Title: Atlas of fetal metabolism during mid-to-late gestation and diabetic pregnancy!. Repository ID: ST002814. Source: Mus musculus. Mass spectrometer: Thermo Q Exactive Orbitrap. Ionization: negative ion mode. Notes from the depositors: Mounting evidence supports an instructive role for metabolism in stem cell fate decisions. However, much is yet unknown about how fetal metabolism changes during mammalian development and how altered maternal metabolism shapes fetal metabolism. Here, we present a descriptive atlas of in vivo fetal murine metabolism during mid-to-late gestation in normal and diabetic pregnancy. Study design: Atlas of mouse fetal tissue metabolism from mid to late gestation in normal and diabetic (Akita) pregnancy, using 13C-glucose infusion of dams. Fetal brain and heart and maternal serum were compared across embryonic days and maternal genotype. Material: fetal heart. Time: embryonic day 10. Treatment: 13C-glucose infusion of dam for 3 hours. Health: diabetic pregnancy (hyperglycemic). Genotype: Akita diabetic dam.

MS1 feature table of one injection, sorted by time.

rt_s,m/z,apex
931,609.7891,5.8e4
931,548.8171,5.0e4
931,515.8315,5.0e4
931,419.8675,4.4e4
931,640.7818,4.2e4
931,101.9797,3.8e4
931,482.8261,3.1e4
931,346.8886,2.8e4
931,478.8579,2.7e4
931,432.8583,2.6e4
931,406.8706,2.5e4
938,732.0931,1.5e5
938,813.7342,8.9e4
938,580.8136,5.5e4
941,738.7566,3.7e5
941,771.7435,3.4e5
941,802.7404,2.5e5
941,122.9610,2.3e5
941,844.7224,2.1e5
941,754.0828,2.0e5
941,897.7049,1.5e5
941,983.6724,1.4e5
941,134.9845,1.3e5
941,182.9563,1.2e5
941,613.2984,1.2e5
941,895.3684,1.1e5
941,772.2454,9.9e4
941,739.2596,6.4e4
944,789.4039,1.4e5
944,80.9641,5.5e4
948,100.9806,3.0e5
948,683.4397,2.5e5
948,200.9569,2.3e5
948,100.9983,2.0e5
948,166.9492,1.8e5
948,767.4138,1.7e5
948,696.7776,1.5e5
948,372.8933,1.2e5
948,838.0570,1.1e5
948,100.9899,1.1e5
948,158.9878,8.9e4
951,228.9577,3.6e5
951,228.8972,3.6e5
951,100.9744,3.6e5
951,632.7923,3.5e5
951,204.9702,3.4e5
951,526.8281,3.4e5
951,122.9703,3.2e5
951,122.9849,3.1e5
951,100.9573,3.1e5
951,270.9791,3.1e5
951,449.8611,2.8e5
951,188.9739,2.6e5
951,122.9577,2.6e5
951,791.7401,2.5e5
951,124.0005,2.3e5
951,205.0066,2.2e5
951,122.9488,2.2e5
951,188.9507,2.2e5
951,188.9219,2.2e5
951,122.9761,2.2e5
951,131.9670,2.1e5
951,180.9603,2.1e5
951,228.9787,2.0e5
951,908.7068,2.0e5
951,303.9094,2.0e5
951,294.8527,1.8e5
951,140.9327,1.7e5
951,294.9579,1.7e5
951,228.9087,1.7e5
951,166.9640,1.7e5
951,100.9915,1.6e5
951,580.3125,1.6e5
951,758.7534,1.5e5
951,166.9350,1.5e5
951,560.3163,1.5e5
951,163.9934,1.5e5
951,100.9713,1.5e5
951,100.9776,1.5e5
951,140.9715,1.4e5
951,184.9942,1.4e5
951,707.7694,1.4e5
951,228.8868,1.4e5
951,334.9623,1.3e5
951,686.2770,1.3e5
951,601.8052,1.3e5
951,860.0465,1.3e5
951,162.9521,1.2e5
951,719.2623,1.2e5
951,873.3791,1.2e5
951,666.2808,1.1e5
951,199.9548,9.4e4
951,184.9004,9.3e4
951,334.9231,8.8e4
951,643.7967,8.7e4
951,180.9256,8.7e4
951,950.6873,8.5e4
951,166.9861,8.4e4
951,294.9722,8.4e4
951,202.9522,8.3e4
951,166.8993,7.5e4
951,166.9422,7.3e4
951,739.7606,7.1e4
951,91.6376,6.7e4
951,166.9718,6.7e4
951,162.9877,5.5e4
954,652.7896,3.3e5
954,256.9270,3.2e5
954,399.8841,3.0e5
954,654.7881,2.9e5
954,183.0245,2.9e5
954,270.9429,2.8e5
954,590.8147,2.8e5
954,190.9544,2.8e5
954,150.9616,2.5e5
954,81.9898,2.1e5
954,310.9354,2.0e5
954,389.8774,1.8e5
954,250.9399,1.8e5
954,362.8915,1.8e5
954,165.0138,1.8e5
954,168.9723,1.6e5
954,266.9295,1.6e5
954,462.8685,1.5e5
954,134.9721,1.4e5
954,760.7525,1.3e5
954,465.8557,1.3e5
954,489.8538,1.2e5
954,749.7610,1.2e5
954,211.9526,1.0e5
954,73.7261,9.2e4
954,970.6838,8.7e4
954,83.7243,7.1e4
954,143.9906,6.2e4
954,103.4119,5.4e4
957,229.0240,3.5e5
957,182.9881,3.5e5
957,183.9834,3.5e5
957,100.9582,3.4e5
957,122.9295,2.6e5
957,383.8891,2.1e5
957,296.9191,2.0e5
957,188.9703,1.9e5
957,188.9049,1.8e5
957,726.7486,1.8e5
957,140.9599,1.8e5
957,376.9065,1.8e5
957,166.9322,1.8e5
957,143.0317,1.7e5
957,334.8273,1.7e5
957,206.9813,1.6e5
957,167.0141,1.5e5
957,295.0388,1.5e5
957,207.0292,1.4e5
957,228.8375,1.4e5
957,271.9381,1.3e5
957,185.0342,1.3e5
957,162.9359,1.2e5
957,332.9014,1.1e5
957,163.0147,1.1e5
957,248.9968,1.1e5
957,184.9389,1.1e5
957,162.9813,1.1e5
957,438.8653,1.1e5
957,321.9148,1.0e5
957,149.9775,9.3e4
957,290.9326,8.9e4
957,99.0052,8.5e4
957,206.8683,8.4e4
957,183.0289,8.1e4
957,468.8554,7.6e4
957,292.9090,7.1e4
957,772.7424,6.6e4
957,144.9551,6.3e4
960,188.8713,3.3e5
960,101.0121,2.9e5
960,620.7842,2.7e5
960,673.7663,2.6e5
960,228.8418,2.5e5
960,587.7980,2.4e5
960,461.8375,2.4e5
960,567.8017,2.0e5
960,99.0416,2.0e5
960,164.9773,2.0e5
960,166.9796,1.7e5
960,140.9951,1.6e5
960,84.9896,1.4e5
960,356.3749,1.4e5
960,206.8719,1.2e5
960,294.7716,1.0e5
960,416.8996,9.6e4
960,402.8842,7.9e4
960,306.9220,6.4e4
960,115.0003,5.7e4
960,82.9723,5.1e4
960,144.9933,5.0e4
963,100.9949,3.4e5
963,946.6641,2.3e5
963,188.8683,2.1e5
963,302.8909,2.0e5
963,359.8708,1.6e5
963,384.8943,1.3e5
963,188.9007,1.3e5
963,409.3572,1.1e5
963,668.7638,1.1e5
963,376.3710,1.0e5
963,166.9627,1.0e5
963,160.9640,8.1e4
963,284.8987,7.0e4
967,644.7445,3.2e5
967,293.8989,3.0e5
967,578.7728,2.1e5
967,383.8566,2.1e5
967,750.7085,2.0e5
967,856.6736,1.9e5
967,456.8591,1.7e5
967,318.9225,1.4e5
967,204.8348,1.3e5
967,204.9904,1.1e5
967,182.8978,1.1e5
967,203.9289,8.9e4
967,182.9962,8.0e4
967,689.7396,7.8e4
967,540.7793,7.6e4
967,204.9527,6.6e4
967,399.8634,6.5e4
967,286.9529,6.1e4
967,524.8052,5.1e4
970,516.7981,3.7e5
970,424.8293,2.9e5
970,253.9062,2.6e5
970,266.9140,2.6e5
970,278.9299,1.8e5
970,100.9885,1.8e5
970,371.8469,1.7e5
970,269.9013,1.6e5
970,594.7469,1.3e5
970,375.8449,1.0e5
970,391.8424,1.0e5
970,309.8939,9.3e4
970,474.8067,9.3e4
970,978.6123,8.4e4
970,622.7624,8.1e4
970,189.9320,5.8e4
970,583.7756,5.6e4
970,272.9011,5.3e4
974,388.8522,3.0e5
974,488.7823,2.8e5
974,344.8622,2.2e5
974,532.7723,2.0e5
974,426.8081,1.9e5
974,158.9494,1.6e5
974,660.7188,1.6e5
974,204.9032,1.5e5
974,450.7881,1.5e5
974,309.8726,1.2e5
974,766.6833,1.2e5
974,888.6208,8.7e4
974,115.9745,8.2e4
974,366.8692,7.5e4
974,224.9219,6.5e4
974,180.9879,6.3e4
974,204.9325,6.2e4
974,466.7622,6.1e4
974,490.7804,5.7e4
974,116.9419,5.5e4
974,713.7000,5.2e4
974,218.9138,4.7e4
974,282.9034,4.6e4
974,664.7416,4.5e4
974,285.8755,3.7e4
974,616.7551,3.6e4
974,596.7444,3.3e4
977,216.9155,3.2e5
977,74.9667,2.7e5
977,554.7540,2.6e5
977,244.9314,2.3e5
977,260.9058,2.1e5
977,464.7636,2.1e5
977,404.8261,2.1e5
977,156.9127,2.0e5
977,344.8233,1.7e5
977,238.8977,1.7e5
977,269.8805,1.5e5
977,398.7920,1.3e5
977,570.7281,1.3e5
977,384.8160,1.2e5
977,138.9224,1.2e5
977,204.8799,1.2e5
977,358.7997,1.1e5
977,278.8520,1.1e5
977,298.8618,1.1e5
977,172.9253,1.1e5
977,782.6569,1.0e5
977,138.9835,9.3e4
977,548.7462,9.0e4
977,676.6926,9.0e4
977,141.9727,8.0e4
977,440.8028,7.8e4
977,379.8339,7.7e4
977,591.7623,7.2e4
977,504.7564,7.1e4
977,322.8415,7.0e4
977,216.9308,6.9e4
977,203.9079,6.9e4
977,488.8085,6.7e4
977,493.7854,6.5e4
977,798.6302,6.4e4
977,182.9033,6.3e4
977,501.7728,6.2e4
977,607.7362,5.6e4
977,638.7370,5.6e4
977,284.8860,5.4e4
977,610.7208,5.2e4
977,159.0057,4.8e4
977,904.5950,4.8e4
977,556.7521,4.4e4
977,254.8718,4.4e4
977,160.9708,4.0e4
977,138.9290,3.8e4
977,744.7010,3.4e4
977,160.8941,2.8e4
980,116.9448,1.5e5
980,238.8592,1.4e5
980,116.9247,9.5e4
980,441.8025,5.6e4
980,97.9827,5.6e4
980,180.9516,5.5e4
980,262.9040,4.9e4
980,649.7274,4.6e4
980,72.9617,4.5e4
980,227.9309,4.5e4
980,211.9570,4.5e4
980,178.9749,4.4e4
980,672.7280,3.4e4
980,668.7058,3.3e4
984,150.9827,7.7e4
984,204.9470,7.3e4
984,138.9239,7.0e4
984,155.9859,5.4e4
984,633.7527,3.7e4
984,105.9919,3.7e4
984,721.6875,3.2e4
984,72.9757,3.1e4
984,184.8936,3.1e4
987,125.0033,3.0e5
987,190.9757,5.7e4
987,85.0107,5.3e4
987,705.7133,4.7e4
987,100.9892,4.3e4
987,641.7401,4.2e4
987,296.9406,3.7e4
987,116.9761,3.6e4
987,946.6638,3.3e4
987,424.8871,3.0e4
991,182.9376,1.1e5
991,872.6480,1.0e5
991,116.9540,4.4e4
991,575.7883,4.2e4
991,758.6945,3.3e4
991,694.7224,3.2e4
991,824.7267,2.9e4
994,182.9969,4.2e4
1001,615.7238,2.7e4
1001,760.6750,1.7e4
1005,183.0313,5.3e4
1005,692.6669,3.9e4
1005,670.6850,3.6e4
1005,509.7586,2.3e4
1005,449.7900,2.2e4
1005,456.7778,2.2e4
1005,612.7186,2.2e4
1005,572.7258,2.1e4
1005,429.8067,1.8e4
1005,218.9138,1.2e4
1008,464.7639,1.6e5
1008,442.7833,6.2e4
1008,586.7027,4.5e4
1008,564.7210,4.4e4
1008,814.6055,2.9e4
1008,526.7647,2.2e4
1008,488.8093,2.1e4
1008,360.8372,2.1e4
1008,580.6949,2.0e4
1008,444.7811,1.8e4
1008,626.6951,1.8e4
1008,391.8188,1.7e4
1008,588.7013,1.6e4
1008,125.9589,1.4e4
1012,358.7999,1.3e5
1012,398.7923,1.2e5
1012,182.9568,7.6e4
1012,480.7380,7.5e4
1012,336.8180,6.9e4
1012,420.8005,6.1e4
1012,278.8522,5.5e4
1012,466.7621,4.6e4
1012,360.7978,4.1e4
1012,414.7662,4.0e4
1012,400.7906,3.7e4
